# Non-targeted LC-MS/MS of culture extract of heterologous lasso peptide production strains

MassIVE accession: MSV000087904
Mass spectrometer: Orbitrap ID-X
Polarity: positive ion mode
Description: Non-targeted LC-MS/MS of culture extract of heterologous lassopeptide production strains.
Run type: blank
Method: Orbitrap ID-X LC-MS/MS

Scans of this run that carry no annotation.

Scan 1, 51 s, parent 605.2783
81.989 (352) | 105.070 (485) | 135.152 (340) |
153.820 (331) | 165.104 (379) | 191.235 (382) |
313.000 (375) | 349.191 (381) | 405.163 (1329) |
406.145 (726) | 423.176 (444) | 520.190 (1013) |
605.281 (10000)

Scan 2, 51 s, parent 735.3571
95.087 (489) | 98.986 (7227) | 109.030 (1335) |
127.041 (653) | 163.062 (560) | 173.024 (3845) |
261.042 (5034) | 335.080 (10000) | 383.285 (771)

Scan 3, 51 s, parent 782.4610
94.088 (146) | 97.861 (204) | 108.122 (185) |
109.121 (185) | 134.977 (215) | 231.079 (431) |
391.993 (309) | 421.255 (471) | 454.154 (491) |
582.347 (2056) | 636.358 (581) | 664.349 (1060) |
782.459 (10000)

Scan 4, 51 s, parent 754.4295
109.877 (329) | 113.947 (313) | 118.935 (367) |
157.801 (399) | 273.032 (711) | 393.225 (801) |
437.213 (807) | 537.287 (755) | 554.315 (2378) |
608.330 (764) | 636.317 (1100) | 754.431 (10000)

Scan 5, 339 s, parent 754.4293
84.809 (539) | 96.062 (828) | 105.706 (760) |
109.647 (739) | 122.785 (853) | 130.729 (908) |
249.617 (1248) | 638.440 (1354) | 754.434 (10000)

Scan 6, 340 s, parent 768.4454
87.083 (566) | 105.117 (717) | 107.997 (681) |
115.836 (764) | 122.107 (827) | 403.436 (1112) |
451.229 (1260) | 568.328 (2668) | 768.447 (10000)

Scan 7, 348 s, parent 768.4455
89.108 (403) | 402.272 (1232) | 407.458 (842) |
422.502 (844) | 568.330 (1545) | 750.445 (978) |
768.445 (10000)

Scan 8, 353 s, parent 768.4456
126.048 (543) | 174.857 (616) | 264.089 (752) |
329.403 (875) | 338.385 (851) | 409.249 (822) |
568.327 (1731) | 622.340 (938) | 650.329 (1685) |
768.448 (10000)

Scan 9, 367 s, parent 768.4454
101.886 (423) | 209.242 (789) | 260.091 (822) |
511.237 (908) | 568.332 (2646) | 650.339 (1251) |
768.445 (10000)

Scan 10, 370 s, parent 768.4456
111.093 (553) | 299.358 (798) | 418.695 (967) |
447.785 (779) | 514.254 (800) | 568.330 (1597) |
628.911 (1082) | 746.074 (994) | 766.668 (900) |
768.446 (10000)

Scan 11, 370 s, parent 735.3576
98.986 (7383) | 109.030 (1158) | 127.041 (685) |
173.024 (3098) | 261.042 (4670) | 335.080 (10000) |
343.426 (592) | 383.287 (623) | 393.949 (580)

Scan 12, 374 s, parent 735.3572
98.986 (6533) | 109.030 (1059) | 139.981 (565) |
149.844 (516) | 173.024 (4146) | 261.042 (6528) |
335.080 (10000) | 383.287 (1146) | 517.738 (634) |
538.291 (648) | 646.996 (625)

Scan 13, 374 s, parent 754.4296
86.020 (646) | 86.041 (513) | 96.034 (671) |
96.087 (674) | 135.067 (927) | 159.188 (1226) |
255.155 (1217) | 382.995 (1355) | 475.581 (1394) |
498.107 (1406) | 554.320 (1763) | 754.430 (10000)

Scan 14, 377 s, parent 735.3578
98.978 (745) | 98.986 (5688) | 109.030 (1174) |
163.062 (640) | 173.025 (4280) | 261.043 (4500) |
335.082 (10000) | 383.288 (863) | 668.241 (656)

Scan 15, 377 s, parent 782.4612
87.000 (471) | 97.907 (547) | 101.852 (517) |
145.852 (911) | 164.048 (876) | 184.064 (824) |
190.160 (800) | 339.989 (990) | 582.347 (1653) |
664.351 (1119) | 782.467 (10000)

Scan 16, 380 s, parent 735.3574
98.986 (7905) | 109.029 (888) | 127.040 (587) |
173.024 (3494) | 190.044 (484) | 261.042 (5239) |
335.081 (10000) | 383.285 (992) | 401.297 (468)

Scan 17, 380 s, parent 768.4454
92.939 (450) | 102.850 (581) | 134.021 (714) |
154.896 (786) | 155.830 (679) | 188.010 (764) |
198.064 (802) | 551.299 (1093) | 568.333 (1775) |
640.662 (886) | 650.341 (1169) | 768.451 (10000)

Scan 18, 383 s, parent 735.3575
83.014 (408) | 95.086 (459) | 98.986 (7529) |
109.030 (1108) | 127.040 (714) | 143.859 (461) |
163.062 (811) | 173.024 (4478) | 261.042 (5674) |
309.287 (441) | 335.080 (10000) | 383.286 (655) |
575.551 (472)

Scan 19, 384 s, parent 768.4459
97.932 (538) | 138.146 (751) | 230.877 (845) |
236.804 (949) | 488.350 (876) | 568.330 (1993) |
768.446 (10000)

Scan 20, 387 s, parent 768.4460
148.062 (679) | 257.813 (765) | 420.922 (754) |
568.335 (1637) | 650.340 (1099) | 662.332 (894) |
768.452 (10000)

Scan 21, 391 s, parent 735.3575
98.986 (7139) | 109.030 (963) | 127.040 (647) |
163.061 (809) | 173.024 (4397) | 261.042 (5732) |
335.080 (10000) | 383.284 (567) | 634.342 (408) |
681.931 (402)

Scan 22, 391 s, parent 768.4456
97.941 (400) | 107.925 (426) | 124.866 (577) |
180.134 (678) | 284.713 (798) | 285.792 (682) |
317.041 (795) | 340.663 (785) | 568.330 (2267) |
650.339 (1294) | 732.872 (811) | 768.446 (10000)

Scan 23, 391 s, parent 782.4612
112.117 (765) | 239.053 (945) | 311.766 (1093) |
330.076 (1088) | 472.493 (1047) | 549.250 (1284) |
565.324 (970) | 582.351 (2700) | 664.351 (1188) |
782.465 (10000)

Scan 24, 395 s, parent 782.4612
86.937 (468) | 237.035 (1044) | 261.060 (982) |
582.349 (2133) | 617.182 (937) | 782.467 (10000)

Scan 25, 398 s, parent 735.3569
98.978 (1143) | 98.986 (7124) | 109.031 (1007) |
127.042 (469) | 163.064 (549) | 173.025 (4211) |
261.044 (5454) | 335.083 (10000) | 383.288 (985)

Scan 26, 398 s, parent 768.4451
109.084 (497) | 115.949 (568) | 149.065 (630) |
189.933 (818) | 568.328 (1799) | 630.853 (1047) |
650.338 (1180) | 768.448 (10000)

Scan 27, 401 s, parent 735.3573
98.978 (1025) | 98.986 (7432) | 109.030 (684) |
155.013 (499) | 163.063 (525) | 173.025 (3940) |
261.044 (5078) | 313.278 (408) | 335.082 (10000) |
383.289 (880)

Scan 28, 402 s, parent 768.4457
94.906 (355) | 99.985 (462) | 102.860 (443) |
126.137 (533) | 378.863 (692) | 568.329 (1443) |
650.336 (1455) | 768.448 (10000)

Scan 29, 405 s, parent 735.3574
98.986 (6602) | 109.030 (1349) | 127.041 (455) |
155.011 (413) | 163.062 (883) | 173.024 (4287) |
261.042 (5791) | 335.031 (533) | 335.080 (10000) |
383.284 (682)

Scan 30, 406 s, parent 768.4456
162.120 (427) | 249.087 (506) | 303.770 (547) |
355.305 (563) | 551.310 (875) | 568.331 (1293) |
650.341 (1130) | 768.453 (10000)

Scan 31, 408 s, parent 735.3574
95.087 (462) | 98.986 (6816) | 109.030 (992) |
127.041 (533) | 155.012 (428) | 163.062 (539) |
173.024 (4043) | 261.042 (4961) | 335.080 (10000) |
383.288 (931)

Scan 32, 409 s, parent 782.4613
126.931 (632) | 519.239 (986) | 565.325 (1070) |
582.350 (1127) | 664.356 (1932) | 782.462 (10000)

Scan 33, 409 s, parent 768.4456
181.841 (602) | 193.964 (732) | 236.902 (630) |
454.147 (927) | 568.328 (1554) | 650.333 (1224) |
678.804 (1006) | 768.448 (10000)

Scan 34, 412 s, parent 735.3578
98.978 (1066) | 98.986 (6479) | 109.031 (1288) |
127.041 (501) | 163.064 (843) | 173.025 (4255) |
261.010 (436) | 261.044 (5991) | 335.083 (10000) |
383.289 (742) | 437.032 (446)

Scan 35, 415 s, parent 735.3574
98.986 (8501) | 109.030 (1245) | 127.040 (628) |
163.063 (755) | 173.024 (4629) | 261.042 (6646) |
335.080 (10000) | 383.290 (898) | 437.028 (588)

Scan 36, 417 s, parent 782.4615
93.318 (522) | 126.584 (768) | 132.808 (729) |
134.523 (872) | 173.517 (1453) | 241.656 (989) |
582.347 (2332) | 782.463 (10000)

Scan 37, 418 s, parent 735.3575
98.986 (6631) | 109.030 (1110) | 163.064 (585) |
173.006 (517) | 173.024 (3718) | 261.042 (5063) |
335.032 (499) | 335.080 (10000) | 383.286 (891) |
437.029 (439)

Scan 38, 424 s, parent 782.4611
229.066 (961) | 264.826 (922) | 287.822 (901) |
373.001 (838) | 573.550 (1088) | 582.349 (2360) |
664.351 (1538) | 782.463 (10000)

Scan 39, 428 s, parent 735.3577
98.979 (912) | 98.986 (6401) | 109.031 (1172) |
127.041 (653) | 163.062 (577) | 173.025 (4114) |
239.239 (419) | 261.044 (5562) | 335.083 (10000) |
383.289 (874) | 437.028 (602)

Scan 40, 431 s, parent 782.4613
88.966 (475) | 117.047 (606) | 126.971 (633) |
162.153 (649) | 199.213 (970) | 253.881 (788) |
342.151 (860) | 471.939 (1153) | 472.098 (1105) |
565.323 (1041) | 582.347 (2068) | 782.464 (10000)

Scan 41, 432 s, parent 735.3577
95.087 (412) | 98.986 (7085) | 109.030 (1223) |
127.040 (411) | 163.062 (655) | 173.024 (4004) |
261.042 (5547) | 335.080 (10000) | 383.287 (508) |
437.028 (660)

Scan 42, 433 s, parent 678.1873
95.085 (703) | 267.883 (834) | 268.891 (565) |
299.260 (10000) | 305.900 (7705) | 306.908 (7070) |
319.913 (764) | 323.911 (1783) | 324.917 (604) |
359.887 (535) | 361.927 (5215) | 379.937 (1830) |
530.115 (1039) | 586.138 (1201)

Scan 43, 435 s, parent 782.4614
122.005 (508) | 122.016 (448) | 326.736 (728) |
582.346 (840) | 664.354 (1588) | 694.192 (850) |
782.466 (10000)

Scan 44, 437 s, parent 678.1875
81.070 (572) | 225.934 (487) | 267.884 (1079) |
299.259 (10000) | 299.296 (704) | 305.900 (8262) |
306.908 (7583) | 323.910 (2213) | 324.919 (704) |
361.926 (6187) | 379.938 (1445) | 530.118 (554) |
586.143 (1415) | 589.909 (461)

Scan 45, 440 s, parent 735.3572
98.978 (1228) | 98.986 (7134) | 109.031 (1134) |
127.041 (532) | 163.063 (761) | 173.025 (4717) |
261.044 (5879) | 272.153 (411) | 283.026 (484) |
335.083 (10000) | 383.289 (750) | 437.032 (1104)

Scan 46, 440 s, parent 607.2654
76.884 (407) | 81.069 (488) | 98.984 (568) |
155.011 (1117) | 299.260 (10000) | 354.359 (496)

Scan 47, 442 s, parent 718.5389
83.086 (1061) | 95.087 (1381) | 109.102 (503) |
223.143 (535) | 300.237 (532) | 488.328 (533) |
577.531 (10000)

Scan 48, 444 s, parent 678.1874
81.070 (433) | 267.883 (438) | 268.891 (653) |
289.904 (487) | 299.259 (10000) | 305.900 (4778) |
306.907 (5679) | 319.914 (578) | 323.910 (4363) |
324.917 (1947) | 361.925 (4702) | 379.937 (1758) |
528.105 (427) | 586.142 (1083)

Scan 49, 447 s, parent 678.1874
267.883 (576) | 268.891 (734) | 289.904 (422) |
299.259 (10000) | 305.900 (5176) | 306.907 (6147) |
319.914 (651) | 323.909 (4443) | 324.917 (2083) |
348.919 (470) | 361.925 (5068) | 379.936 (1874) |
530.106 (534) | 586.138 (906)

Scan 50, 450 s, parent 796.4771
97.925 (662) | 175.150 (913) | 185.993 (905) |
264.192 (1218) | 381.030 (1207) | 596.361 (1213) |
678.375 (1199) | 796.478 (10000)

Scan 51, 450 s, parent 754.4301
143.969 (565) | 430.821 (910) | 554.313 (1183) |
636.320 (1111) | 754.432 (10000)

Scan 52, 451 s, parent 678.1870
95.085 (455) | 267.884 (436) | 268.892 (459) |
285.894 (427) | 289.905 (426) | 299.259 (10000) |
305.900 (5278) | 306.907 (5205) | 319.914 (506) |
323.910 (3989) | 324.917 (1614) | 361.926 (4688) |
379.936 (1787) | 586.138 (945)

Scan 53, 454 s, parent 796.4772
121.892 (717) | 373.342 (1096) | 705.217 (1107) |
721.830 (1012) | 735.471 (1003) | 780.716 (1302) |
796.477 (10000)

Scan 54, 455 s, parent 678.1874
95.085 (676) | 109.101 (499) | 267.883 (862) |
288.895 (549) | 289.903 (526) | 299.258 (10000) |
305.899 (8071) | 306.907 (7388) | 319.915 (765) |
323.909 (1986) | 324.917 (681) | 361.925 (6094) |
379.935 (1587) | 586.139 (1027)

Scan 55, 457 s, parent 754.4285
127.839 (341) | 196.044 (412) | 399.661 (518) |
554.313 (2372) | 608.315 (681) | 636.322 (1033) |
754.432 (10000)

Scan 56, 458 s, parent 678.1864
81.070 (760) | 250.881 (547) | 267.883 (875) |
289.904 (677) | 299.258 (10000) | 305.899 (8818) |
306.907 (8145) | 323.910 (1736) | 324.918 (688) |
348.917 (502) | 361.925 (6035) | 379.937 (1265) |
530.112 (617) | 586.140 (1283)

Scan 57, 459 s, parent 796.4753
123.998 (753) | 280.872 (861) | 384.896 (1109) |
596.360 (1987) | 678.364 (1372) | 679.274 (1284) |
794.684 (1056) | 796.477 (10000)

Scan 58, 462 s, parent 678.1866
267.884 (768) | 268.891 (554) | 285.895 (464) |
299.259 (10000) | 305.899 (5732) | 306.907 (5796) |
319.915 (401) | 323.910 (4238) | 324.917 (2097) |
348.917 (402) | 361.925 (5337) | 379.937 (1592) |
586.140 (828)

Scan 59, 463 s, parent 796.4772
97.081 (601) | 492.686 (1067) | 596.362 (1772) |
667.658 (1207) | 678.365 (1538) | 796.478 (10000)

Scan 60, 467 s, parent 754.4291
121.985 (283) | 184.016 (377) | 279.748 (464) |
338.120 (439) | 393.223 (530) | 439.227 (925) |
454.157 (947) | 554.314 (1696) | 636.319 (1200) |
705.883 (537) | 754.432 (10000)
